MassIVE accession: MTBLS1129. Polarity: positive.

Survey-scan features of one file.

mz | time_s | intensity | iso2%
802.003 | 388 | 2.3e4 | -
526.892 | 388 | 1.9e4 | -
533.842 | 388 | 1.8e4 | -
239.639 | 388 | 1.6e4 | -
477.778 | 388 | 1.3e4 | -
282.652 | 388 | 1.3e4 | -
981.608 | 388 | 9.7e3 | 31
280.959 | 388 | 9.3e3 | -
999.581 | 388 | 9.3e3 | -
290.641 | 388 | 8.6e3 | -
704.577 | 388 | 7.7e3 | -
715.889 | 388 | 5.8e3 | -
491.310 | 388 | 4.0e4 | -
420.287 | 388 | 3.4e4 | -
284.295 | 388 | 3.3e4 | -
717.944 | 388 | 2.9e4 | -
875.582 | 388 | 1.7e4 | -
736.914 | 388 | 1.6e4 | -
267.286 | 388 | 1.6e4 | -
533.341 | 388 | 1.6e4 | -
486.269 | 388 | 1.4e4 | -
770.960 | 388 | 1.3e4 | -
518.775 | 388 | 1.2e4 | -
759.969 | 388 | 1.1e4 | -
251.152 | 388 | 1.1e4 | -
552.317 | 388 | 9.8e3 | -
550.319 | 388 | 9.0e3 | -
395.256 | 388 | 8.9e3 | -
499.529 | 388 | 7.2e3 | -
897.550 | 388 | 7.0e3 | -
501.296 | 388 | 5.5e3 | -
439.796 | 389 | 3.9e4 | -
913.531 | 389 | 3.6e4 | 17
417.236 | 389 | 2.8e4 | -
364.261 | 389 | 1.9e4 | -
508.287 | 389 | 1.4e4 | -
510.285 | 389 | 1.3e4 | -
451.210 | 389 | 8.6e3 | -
507.286 | 389 | 8.4e3 | -
728.931 | 389 | 8.3e3 | -
449.784 | 389 | 7.6e3 | -
998.089 | 389 | 7.0e3 | -
506.786 | 389 | 5.1e3 | -
694.892 | 389 | 5.1e3 | -
456.217 | 389 | 2.8e4 | -
260.658 | 389 | 2.0e4 | -
474.227 | 389 | 1.8e4 | -
230.638 | 389 | 1.3e4 | -
590.329 | 389 | 1.1e4 | 28
494.216 | 389 | 1.1e4 | 42
476.746 | 389 | 8.9e3 | -
247.630 | 389 | 8.5e3 | -
290.157 | 389 | 7.8e3 | -
870.487 | 389 | 7.4e3 | -
460.497 | 389 | 6.8e3 | -
415.192 | 389 | 5.4e3 | -
784.582 | 389 | 5.0e3 | -
561.312 | 389 | 2.2e4 | -
322.632 | 389 | 2.1e4 | -
623.295 | 389 | 1.5e4 | -
476.752 | 389 | 8.3e3 | -
247.633 | 389 | 8.2e3 | -
506.279 | 390 | 1.3e4 | -
547.346 | 390 | 5.0e3 | -
581.364 | 390 | 1.1e4 | -
544.761 | 390 | 8.7e3 | -
314.643 | 390 | 7.5e3 | -
539.238 | 390 | 7.8e3 | -
644.263 | 390 | 6.1e3 | -
321.209 | 391 | 2.4e4 | -
198.936 | 391 | 1.2e4 | -
629.313 | 391 | 1.9e4 | -
548.375 | 391 | 1.0e4 | -
327.288 | 391 | 8.7e3 | -
564.295 | 391 | 5.1e3 | -
570.351 | 391 | 5.0e3 | -
518.259 | 391 | 3.4e4 | -
572.368 | 391 | 2.2e4 | -
594.351 | 391 | 8.7e3 | -
414.357 | 392 | 9.5e3 | -
300.991 | 392 | 7.7e3 | -
428.339 | 392 | 6.8e3 | -
363.318 | 392 | 6.2e3 | -
340.294 | 392 | 1.1e4 | -
596.355 | 392 | 7.3e3 | -
532.387 | 393 | 3.6e4 | -
468.308 | 393 | 3.1e4 | -
361.233 | 393 | 1.8e4 | -
319.223 | 393 | 8.2e3 | -
399.175 | 393 | 7.0e3 | -
279.229 | 393 | 6.9e3 | -
342.335 | 393 | 2.4e4 | -
406.276 | 393 | 2.3e4 | -
399.180 | 393 | 6.8e3 | -
452.372 | 393 | 2.1e4 | -
411.092 | 393 | 1.2e4 | -
533.386 | 394 | 9.9e3 | -
435.287 | 394 | 7.6e3 | -
428.334 | 394 | 7.0e3 | -
274.656 | 394 | 2.0e4 | -
142.977 | 394 | 1.9e4 | -
255.942 | 394 | 7.2e3 | -
326.377 | 394 | 6.7e3 | -
637.264 | 394 | 6.1e3 | -
621.296 | 395 | 6.3e3 | -
562.244 | 395 | 7.5e3 | -
512.814 | 396 | 5.7e3 | -
358.365 | 396 | 5.5e3 | -
440.410 | 396 | 3.1e4 | -
414.357 | 396 | 1.3e4 | -
512.306 | 396 | 9.8e3 | -
292.300 | 397 | 3.2e4 | -
243.647 | 397 | 2.2e4 | -
270.605 | 397 | 1.3e4 | -
520.235 | 397 | 1.1e4 | 51
507.328 | 397 | 8.7e3 | -
446.300 | 397 | 8.6e3 | -
464.814 | 397 | 4.0e4 | -
443.249 | 397 | 2.1e4 | -
482.233 | 397 | 2.0e4 | -
441.206 | 397 | 1.5e4 | -
310.309 | 397 | 1.1e4 | -
565.255 | 397 | 1.1e4 | -
965.563 | 397 | 9.3e3 | -
518.319 | 397 | 6.9e3 | -
502.762 | 397 | 6.0e3 | -
244.645 | 397 | 5.2e3 | -
273.663 | 398 | 2.1e4 | -
525.306 | 398 | 1.3e4 | -
244.146 | 398 | 8.9e3 | -
390.277 | 398 | 6.4e3 | -
274.165 | 398 | 6.2e3 | -
465.926 | 398 | 5.9e3 | -
485.280 | 398 | 9.9e3 | -
528.340 | 398 | 9.5e3 | -
309.278 | 398 | 6.7e3 | -
586.321 | 398 | 5.7e3 | -
507.361 | 398 | 8.4e3 | -
272.656 | 398 | 7.0e3 | -
494.317 | 398 | 6.7e3 | -
293.664 | 399 | 2.9e4 | -
253.633 | 399 | 1.8e4 | -
468.527 | 399 | 1.0e4 | -
463.211 | 399 | 9.2e3 | -
489.359 | 399 | 6.1e3 | -
450.297 | 399 | 2.2e4 | -
490.287 | 399 | 1.9e4 | -
125.082 | 399 | 5.9e3 | -
736.481 | 400 | 7.6e3 | -
275.664 | 400 | 5.4e3 | -
510.585 | 400 | 3.3e4 | -
594.306 | 400 | 1.5e4 | -
283.661 | 400 | 9.9e3 | -
316.630 | 400 | 6.3e3 | -
492.346 | 400 | 5.8e3 | -
275.661 | 400 | 5.2e3 | -
611.294 | 400 | 5.0e3 | -
473.262 | 401 | 8.9e3 | -
444.331 | 401 | 1.4e4 | -
617.312 | 401 | 5.9e3 | -
506.812 | 401 | 5.8e3 | -
280.160 | 401 | 5.7e3 | -
506.317 | 401 | 1.5e4 | -
395.274 | 402 | 6.1e3 | -
371.271 | 402 | 3.4e4 | -
350.325 | 402 | 3.0e4 | -
305.268 | 402 | 3.0e4 | 6
349.294 | 402 | 1.6e4 | -
692.457 | 402 | 7.1e3 | -
394.350 | 402 | 6.2e3 | -
151.096 | 402 | 8.2e3 | -
722.500 | 402 | 5.2e3 | -
343.224 | 402 | 5.1e3 | -
804.545 | 403 | 6.6e3 | -
570.243 | 403 | 6.2e3 | -
464.814 | 403 | 2.9e4 | -
483.288 | 403 | 2.7e4 | -
465.537 | 403 | 1.8e4 | -
520.232 | 403 | 1.1e4 | 48
965.562 | 403 | 6.7e3 | -
867.536 | 403 | 5.5e3 | -
725.554 | 403 | 2.9e4 | -
228.233 | 403 | 1.9e4 | -
447.219 | 403 | 1.3e4 | -
477.287 | 403 | 1.2e4 | -
475.295 | 403 | 1.1e4 | -
426.357 | 403 | 1.0e4 | -
246.132 | 403 | 7.2e3 | -
452.530 | 404 | 2.3e4 | -
808.579 | 404 | 1.6e4 | -
784.577 | 404 | 8.2e3 | -
293.610 | 404 | 6.6e3 | -
648.434 | 404 | 6.4e3 | -
490.262 | 404 | 1.2e4 | -
496.346 | 404 | 7.0e3 | -
678.476 | 404 | 6.1e3 | -
245.635 | 404 | 2.7e4 | -
474.294 | 404 | 2.6e4 | -
506.358 | 404 | 1.7e4 | -
560.329 | 404 | 6.8e3 | -
